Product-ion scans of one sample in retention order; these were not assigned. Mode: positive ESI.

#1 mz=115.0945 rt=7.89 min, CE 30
51.0475 = 98
60.7771 = 100

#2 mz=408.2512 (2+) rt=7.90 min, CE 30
59.0498 = 9
73.0288 = 11
80.0548 = 5
87.0442 = 63
87.5457 = 3
89.0598 = 100
90.0631 = 3
102.0677 = 8
103.0389 = 60
103.0751 = 4
109.0571 = 9
111.0727 = 4
124.0814 = 5
129.0547 = 6
131.0701 = 10
133.0858 = 50
147.0652 = 8
153.0833 = 5
155.0996 = 6
175.0968 = 5
177.1123 = 19
191.0905 = 6
199.1255 = 7
219.1216 = 3
221.1386 = 11
243.1513 = 5
251.6647 = 4
265.1645 = 4
382.2198 = 45
382.7219 = 12
383.2185 = 3
390.7318 = 25
391.2280 = 13
391.7277 = 5
399.7376 = 8
771.7137 = 4

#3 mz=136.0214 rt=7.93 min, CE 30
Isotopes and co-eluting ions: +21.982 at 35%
69.9851 = 77
113.7706 = 50
136.0216 = 100

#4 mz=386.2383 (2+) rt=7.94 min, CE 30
58.0419 = 5
59.0498 = 15
68.0181 = 4
73.0289 = 20
73.0652 = 3
80.0547 = 13
87.0442 = 33
89.0598 = 100
90.0630 = 6
102.0674 = 11
103.0389 = 75
103.0754 = 14
104.0422 = 3
124.0806 = 8
131.0703 = 7
133.0858 = 60
134.0894 = 5
146.0937 = 3
147.0652 = 6
155.0992 = 6
177.1120 = 25
199.1257 = 10
221.1384 = 16
221.6400 = 4
229.6514 = 4
243.1518 = 9
250.1405 = 3
265.1652 = 6
369.2116 = 20
369.7140 = 8
377.7247 = 12
378.2275 = 4
503.3081 = 4

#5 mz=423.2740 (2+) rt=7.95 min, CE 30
73.0288 = 10
80.0547 = 11
87.0440 = 13
89.0597 = 79
90.0631 = 5
102.0672 = 10
124.0748 = 16
131.0696 = 3
133.0858 = 50
155.0993 = 4
177.1120 = 18
180.1019 = 100
199.1243 = 4
221.1387 = 9
243.1512 = 5
265.1628 = 4
303.1704 = 72
384.2373 = 15
384.7383 = 4
392.7488 = 4
406.2475 = 17
406.7498 = 7
414.7612 = 4

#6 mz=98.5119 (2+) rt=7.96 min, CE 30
53.0394 = 8
55.0549 = 13
57.9353 = 12
68.1359 = 52
70.0656 = 21
72.9376 = 28
77.3946 = 8
79.0545 = 35
81.0701 = 100
87.0039 = 50
90.9478 = 7
96.0092 = 11
113.9635 = 26
118.8273 = 8
131.9742 = 26

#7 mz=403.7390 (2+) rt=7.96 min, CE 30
67.0159 = 5
67.8099 = 18
67.8141 = 4
73.0288 = 5
87.0443 = 14
89.0597 = 100
90.0631 = 5
91.0636 = 3
97.4227 = 8
99.5598 = 4
131.0707 = 4
133.0857 = 50
134.0896 = 5
144.0771 = 6
166.0894 = 11
177.1127 = 17
188.1033 = 17
210.1162 = 12
210.6182 = 4
221.1375 = 3
232.1295 = 12
254.1421 = 9
283.1751 = 3
386.2419 = 8
395.2267 = 28
395.7299 = 10
481.2600 = 5
525.2864 = 10
569.3148 = 22
570.3192 = 8
613.3394 = 27
614.3434 = 9
657.3653 = 19
658.3673 = 6
701.3936 = 5
772.4391 = 4

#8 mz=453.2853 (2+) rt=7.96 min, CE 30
73.0288 = 8
73.0652 = 5
80.0547 = 6
87.0441 = 100
88.0474 = 4
89.0597 = 66
97.4265 = 8
102.0673 = 7
113.0595 = 4
131.0697 = 10
133.0858 = 39
175.0963 = 4
177.1118 = 14
199.1257 = 3
221.1384 = 7
228.6441 = 6
243.1512 = 4
250.6575 = 4
251.6642 = 5
294.6820 = 3
435.7671 = 15
436.2675 = 8

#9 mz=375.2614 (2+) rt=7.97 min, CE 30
72.0812 = 7
83.0493 = 100
84.0526 = 4
98.0963 = 5
115.0753 = 7
116.0706 = 7
116.1069 = 16
127.0752 = 4
158.1175 = 20
375.2614 = 22
591.4210 = 24
592.4236 = 8

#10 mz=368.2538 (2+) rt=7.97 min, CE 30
72.0813 = 4
83.0493 = 100
84.0526 = 4
87.0441 = 4
89.0599 = 4
98.0963 = 3
115.0754 = 6
116.0705 = 5
116.1068 = 10
127.0754 = 5
144.1019 = 8
158.1176 = 11
368.2536 = 12
434.3109 = 5
577.4061 = 22
578.4086 = 7

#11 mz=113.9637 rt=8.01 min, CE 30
68.2648 = 100
97.4276 = 46
98.6985 = 21

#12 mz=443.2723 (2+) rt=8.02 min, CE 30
69.0340 = 24
73.0288 = 11
73.0652 = 3
83.0492 = 6
87.0442 = 46
89.0598 = 100
99.0440 = 13
101.0597 = 14
103.0390 = 4
111.0440 = 12
122.0649 = 4
129.0543 = 3
131.0701 = 5
133.0859 = 49
144.0781 = 4
155.0702 = 7
163.0508 = 8
175.0961 = 4
177.1124 = 16
191.0814 = 22
192.0843 = 7
219.1234 = 4
221.1379 = 4
241.1355 = 5
263.1490 = 8
285.1616 = 9
307.1758 = 6
426.2460 = 43
426.7477 = 18
427.2539 = 6
434.7594 = 16
435.2607 = 9
631.3510 = 3

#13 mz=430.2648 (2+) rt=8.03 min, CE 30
68.1713 = 12
68.1754 = 5
73.0288 = 19
80.0549 = 6
87.0441 = 59
88.0475 = 3
88.0757 = 5
89.0597 = 100
90.0632 = 5
97.4221 = 6
103.0388 = 70
103.0753 = 8
109.0574 = 5
131.0701 = 15
133.0858 = 58
147.0650 = 8
155.0990 = 4
175.0954 = 7
177.1120 = 21
191.0913 = 6
199.1253 = 5
221.1382 = 15
221.6405 = 5
229.6515 = 4
239.1486 = 4
243.1507 = 9
251.6640 = 4
265.1636 = 4
308.1118 = 11
315.0856 = 6
404.2326 = 18
404.7332 = 4
412.7443 = 11
413.2415 = 12
421.7514 = 5
772.3679 = 4

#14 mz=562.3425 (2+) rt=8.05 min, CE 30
87.0441 = 100
89.0597 = 40
97.4278 = 4
103.0391 = 6
131.0703 = 4
133.0858 = 27
177.1117 = 7
219.1226 = 4
545.3164 = 26
546.3195 = 3
562.3462 = 26

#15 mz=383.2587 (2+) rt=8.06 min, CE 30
83.0493 = 100
84.0526 = 3
87.0440 = 6
88.0758 = 8
89.0597 = 10
98.0962 = 5
115.0751 = 6
127.0750 = 4
132.1019 = 7
133.0858 = 6
174.1121 = 11
177.1118 = 3
383.2586 = 44
589.4064 = 3
607.4150 = 22
608.4189 = 5

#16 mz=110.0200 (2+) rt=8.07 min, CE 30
59.4868 = 57
59.9895 = 62
70.2086 = 100
163.3675 = 57

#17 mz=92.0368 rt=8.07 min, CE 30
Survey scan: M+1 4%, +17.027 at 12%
52.0188 = 69
59.9308 = 38
68.2966 = 82
68.3004 = 100
89.0020 = 100

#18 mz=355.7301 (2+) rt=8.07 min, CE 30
55.7501 = 4
58.0419 = 8
58.7901 = 4
59.0498 = 39
68.0431 = 14
68.0472 = 15
73.0288 = 32
79.9748 = 4
80.0546 = 24
84.0810 = 5
87.0441 = 15
89.0597 = 100
91.0574 = 8
96.5024 = 4
97.4231 = 13
102.0677 = 18
116.0703 = 6
117.0910 = 19
124.0814 = 8
133.0858 = 65
146.0936 = 6
147.1015 = 5
155.0993 = 14
164.1051 = 7
175.1334 = 8
177.1121 = 34
193.5537 = 5
199.1252 = 22
199.6275 = 6
219.3961 = 4
221.1391 = 21
221.6408 = 6
243.1505 = 9
318.1993 = 5
338.1600 = 9
339.2379 = 27

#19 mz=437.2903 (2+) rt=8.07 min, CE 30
73.0288 = 5
80.0546 = 4
87.0441 = 35
89.0597 = 100
90.0629 = 4
103.0388 = 17
131.0698 = 7
133.0858 = 46
134.0900 = 4
177.1118 = 18
180.1017 = 5
221.1378 = 7
243.1515 = 4
303.1699 = 3
420.2319 = 3
428.7787 = 4
437.2955 = 3
811.4880 = 10
812.4966 = 4
828.5154 = 17
829.5184 = 6

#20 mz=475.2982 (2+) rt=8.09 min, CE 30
68.0997 = 5
68.1039 = 8
73.0288 = 14
80.0547 = 7
86.0601 = 4
87.0441 = 100
88.0474 = 3
89.0597 = 76
90.0630 = 4
97.4269 = 6
102.0677 = 6
113.0597 = 3
117.0911 = 3
131.0706 = 8
133.0858 = 42
134.0894 = 4
175.0966 = 5
177.1124 = 12
199.1257 = 4
221.1388 = 7
228.6436 = 6
229.6519 = 4
250.6566 = 8
251.6646 = 4
272.6692 = 3
283.1756 = 3
294.6844 = 3
457.7800 = 11
458.2890 = 11

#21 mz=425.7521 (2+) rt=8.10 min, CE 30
67.0159 = 4
68.9365 = 4
87.0442 = 12
89.0597 = 100
90.0629 = 8
97.4271 = 3
107.0700 = 3
133.0858 = 51
134.0889 = 8
144.0766 = 7
166.0897 = 8
175.0863 = 7
177.1118 = 22
188.1030 = 15
210.1163 = 18
221.1386 = 3
232.1286 = 10
232.6306 = 3
254.1420 = 9
276.1548 = 4
283.1738 = 6
407.1307 = 4
408.2530 = 8
417.2382 = 24
417.7405 = 14
525.2869 = 7
569.3138 = 15
570.3170 = 4
613.3407 = 23
614.3402 = 7
657.3672 = 21
658.3671 = 8
701.3992 = 12
702.3952 = 7

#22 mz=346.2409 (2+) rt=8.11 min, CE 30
68.1340 = 6
72.0812 = 6
83.0494 = 100
84.0525 = 5
86.0967 = 3
98.0965 = 4
115.0756 = 6
116.0704 = 6
116.1070 = 13
127.0752 = 3
158.1176 = 23
173.1284 = 3
376.2682 = 5
533.3801 = 16
534.3823 = 4

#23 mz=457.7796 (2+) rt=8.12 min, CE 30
67.7869 = 17
69.0339 = 3
73.0289 = 6
73.0654 = 5
80.0548 = 3
87.0441 = 100
89.0597 = 65
90.0631 = 3
97.4212 = 4
97.4277 = 4
101.0599 = 5
102.0676 = 3
113.0598 = 4
117.0911 = 6
131.0704 = 9
133.0857 = 35
157.0864 = 3
175.0967 = 4
177.1118 = 14
180.1021 = 6
199.1254 = 4
219.1223 = 3
221.1386 = 7
228.6435 = 5
250.6581 = 3
283.1748 = 5

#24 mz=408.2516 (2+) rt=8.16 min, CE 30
58.0418 = 4
59.0498 = 16
67.9594 = 6
67.9633 = 17
73.0288 = 16
77.9245 = 4
80.0548 = 12
87.0442 = 46
89.0597 = 100
97.4217 = 6
97.4278 = 6
102.0675 = 10
103.0389 = 83
103.0754 = 9
130.0862 = 4
131.0704 = 12
133.0860 = 61
134.0896 = 6
147.0653 = 7
175.0965 = 5
177.1117 = 24
184.1019 = 5
191.0902 = 5
199.1252 = 5
213.7322 = 4
221.1385 = 14
243.1515 = 11
251.6642 = 5
391.2257 = 16
391.7274 = 5
399.7393 = 13
400.2414 = 4
409.8351 = 4
465.2927 = 4
768.1407 = 4
772.3760 = 4

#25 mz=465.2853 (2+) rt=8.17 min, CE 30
69.0340 = 21
73.0289 = 6
83.0495 = 6
87.0442 = 40
89.0598 = 100
90.0631 = 3
99.0440 = 14
103.0391 = 6
107.0704 = 3
111.0440 = 14
122.0651 = 4
129.0546 = 4
131.0702 = 5
133.0859 = 56
134.0894 = 3
155.0706 = 7
177.1123 = 17
219.1226 = 6
221.1389 = 5
241.1360 = 6
249.6490 = 3
263.1485 = 8
285.1622 = 7
285.6636 = 3
307.1746 = 5
315.6908 = 3
448.2594 = 38
448.7593 = 12
456.7730 = 23
457.2723 = 8

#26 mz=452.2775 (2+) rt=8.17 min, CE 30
68.5376 = 11
73.0287 = 12
80.0547 = 11
87.0442 = 53
89.0598 = 100
90.0630 = 4
97.4240 = 7
102.0676 = 11
103.0390 = 64
103.0751 = 4
107.0703 = 4
109.0572 = 5
124.0807 = 8
129.0546 = 5
131.0703 = 13
133.0859 = 54
147.0653 = 6
155.0988 = 5
175.0970 = 5
177.1119 = 15
180.1022 = 4
191.0909 = 4
199.1257 = 5
206.1144 = 3
207.6387 = 6
221.1386 = 10
229.6509 = 6
243.1510 = 10
303.1699 = 5
426.2438 = 16
434.7595 = 13
435.2553 = 14
435.7538 = 6
443.7643 = 8
452.2738 = 4
900.8745 = 3

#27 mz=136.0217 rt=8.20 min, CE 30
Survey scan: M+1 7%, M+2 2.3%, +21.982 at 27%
55.9350 = 39
77.9593 = 39
89.8600 = 41
136.0215 = 100

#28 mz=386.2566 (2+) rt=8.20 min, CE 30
58.0419 = 4
59.0497 = 7
73.0288 = 23
73.0651 = 4
80.0547 = 20
86.0966 = 7
87.0441 = 13
89.0597 = 100
97.4234 = 16
97.4303 = 4
102.0674 = 17
103.0753 = 6
124.0808 = 5
133.0858 = 56
134.0894 = 4
146.0940 = 6
155.0994 = 9
165.0911 = 5
177.1121 = 27
193.0491 = 15
199.1242 = 14
199.6277 = 4
221.1384 = 18
221.6406 = 4
228.1457 = 4
243.1524 = 12
265.1658 = 4
270.1830 = 3
340.2092 = 42
340.7097 = 9
369.2300 = 19
369.7333 = 7
377.7444 = 6
503.3092 = 4
772.2935 = 3

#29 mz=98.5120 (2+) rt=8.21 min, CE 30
52.7983 = 5
55.0549 = 13
56.9432 = 6
57.0342 = 6
57.9354 = 18
59.7025 = 6
67.9937 = 40
70.0657 = 19
71.0496 = 8
72.9377 = 16
79.0546 = 34
81.0701 = 100
83.7362 = 5
87.0042 = 31
95.6559 = 5
96.0093 = 7
97.0096 = 9
98.5119 = 10
113.9637 = 26
115.9640 = 8
116.9719 = 6
131.9741 = 16
156.4140 = 6

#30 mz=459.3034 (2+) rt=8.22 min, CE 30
68.2207 = 12
73.0288 = 4
85.0284 = 6
86.0967 = 3
87.0441 = 28
89.0597 = 87
90.0630 = 4
97.4262 = 6
103.0390 = 15
124.0755 = 14
131.0701 = 4
133.0859 = 41
134.0893 = 3
135.1166 = 4
157.0605 = 9
175.0967 = 4
177.1124 = 13
180.1017 = 100
181.1048 = 6
199.1250 = 4
221.1383 = 3
244.0972 = 3
290.1005 = 3
303.1701 = 87
304.1731 = 8
334.1387 = 8
450.7912 = 7
451.2915 = 4
855.5145 = 10
856.5129 = 3
872.5472 = 15
873.5452 = 4

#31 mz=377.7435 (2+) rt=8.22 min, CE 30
58.0419 = 6
59.0498 = 6
65.3603 = 3
66.7196 = 3
73.0288 = 33
73.0651 = 3
80.0547 = 18
87.0442 = 18
89.0597 = 100
102.0674 = 19
119.4843 = 3
124.0805 = 12
130.0862 = 3
133.0858 = 59
134.0888 = 4
155.0988 = 9
168.1072 = 3
177.1120 = 36
199.1250 = 23
199.6260 = 4
221.1380 = 23
221.6402 = 8
243.1509 = 9
261.0412 = 3
279.0077 = 3
283.1721 = 4
290.0744 = 3
340.2085 = 10
415.2518 = 3
547.3329 = 4

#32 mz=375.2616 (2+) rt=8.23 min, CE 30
72.0812 = 7
83.0493 = 100
84.0526 = 4
98.0963 = 6
115.0753 = 6
116.0706 = 7
116.1069 = 16
127.0752 = 4
158.1175 = 19
375.2612 = 23
591.4208 = 23
592.4233 = 8

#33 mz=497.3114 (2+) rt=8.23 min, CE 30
73.0288 = 11
73.0651 = 3
80.0549 = 3
87.0441 = 100
89.0597 = 69
97.4228 = 4
102.0675 = 9
103.0391 = 3
113.0596 = 4
131.0703 = 9
133.0858 = 41
175.0968 = 3
177.1120 = 14
199.1244 = 3
206.6310 = 3
221.1386 = 7
228.6446 = 6
229.6513 = 5
250.6566 = 6
251.1587 = 4
251.6657 = 3
272.6704 = 6
471.2883 = 3
479.7918 = 15
480.2961 = 9

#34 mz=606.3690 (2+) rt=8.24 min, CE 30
87.0441 = 100
89.0598 = 77
95.0491 = 4
97.4257 = 6
103.0389 = 7
111.0439 = 4
117.0548 = 3
131.0702 = 6
133.0859 = 49
155.0701 = 3
177.1117 = 11
195.1228 = 4
199.0953 = 3
239.1481 = 4
327.2010 = 3
343.1652 = 20
589.3445 = 40
589.8427 = 7
590.3438 = 6
597.8584 = 6
606.3734 = 31

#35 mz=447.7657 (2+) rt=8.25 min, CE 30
68.3546 = 7
73.0289 = 3
73.0653 = 4
80.0545 = 4
87.0442 = 10
89.0597 = 100
90.0630 = 11
91.0637 = 4
133.0857 = 52
134.0891 = 8
144.0769 = 5
166.0898 = 9
177.1123 = 18
178.1150 = 3
188.1032 = 10
188.6044 = 4
210.1162 = 14
210.6175 = 3
221.1385 = 6
232.1300 = 8
254.1416 = 8
283.1737 = 4
430.2675 = 10
438.7794 = 5
439.2524 = 29
439.7532 = 12
525.2838 = 4
569.3171 = 9
613.3394 = 14
614.3434 = 3
657.3660 = 22
658.3674 = 7
701.3922 = 23
702.3970 = 4
745.4184 = 12
746.4191 = 4

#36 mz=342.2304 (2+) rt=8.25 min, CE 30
59.0496 = 100
61.4258 = 10
62.2962 = 11
70.2419 = 12
70.4010 = 11
79.3020 = 11
84.0807 = 13
86.0601 = 19
86.0961 = 20
87.0438 = 13
89.0597 = 94
103.0753 = 90
103.9041 = 11
133.0858 = 73
209.7486 = 14
225.0005 = 14
226.0160 = 14
236.3393 = 13
236.3641 = 13
266.2889 = 15
311.0508 = 13
342.2286 = 18

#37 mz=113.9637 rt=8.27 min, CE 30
59.8148 = 36
68.2554 = 77
68.2592 = 100
78.4141 = 33
97.4219 = 54
97.4273 = 51

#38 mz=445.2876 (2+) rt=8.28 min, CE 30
73.0288 = 13
73.0652 = 3
80.0547 = 13
87.0441 = 12
89.0597 = 100
90.0630 = 4
102.0675 = 11
124.0806 = 8
131.0702 = 3
133.0858 = 60
155.0990 = 5
177.1120 = 20
199.1252 = 8
221.1384 = 13
229.6516 = 4
243.1515 = 7
251.6644 = 4
265.1645 = 5
428.2612 = 26
428.7632 = 10
436.7744 = 15
437.2761 = 7

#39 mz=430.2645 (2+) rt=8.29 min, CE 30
68.1766 = 10
73.0288 = 15
73.0653 = 4
80.0547 = 11
87.0441 = 40
89.0597 = 100
90.0630 = 6
102.0675 = 7
103.0388 = 77
103.0751 = 11
104.0423 = 3
124.0806 = 4
131.0702 = 10
133.0858 = 61
147.0644 = 7
155.0990 = 6
166.0863 = 4
177.1121 = 21
180.1013 = 8
199.1251 = 9
207.1223 = 3
221.1391 = 11
229.6517 = 3
236.6402 = 4
243.1515 = 6
251.6640 = 3
265.1650 = 4
273.6783 = 3
283.1761 = 3
303.1702 = 7
305.1243 = 8
308.1131 = 5
413.2365 = 10
413.7399 = 4
421.7506 = 16
422.2531 = 7

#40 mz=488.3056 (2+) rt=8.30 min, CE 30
68.0739 = 13
69.0339 = 8
73.0288 = 11
73.0651 = 4
87.0442 = 87
89.0598 = 86
90.0630 = 3
97.4216 = 4
97.4274 = 4
99.0441 = 4
101.0597 = 100
103.0390 = 12
117.0911 = 5
131.0701 = 12
133.0858 = 43
134.0903 = 4
175.0961 = 3
177.1116 = 15
219.1233 = 4
221.1384 = 5
285.6631 = 3
413.2371 = 4
470.7745 = 7
471.2789 = 29
472.2824 = 5
479.2871 = 7
479.7914 = 3
480.2917 = 3
488.3120 = 22

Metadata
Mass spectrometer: Thermo Scientific Q Exactive Plus
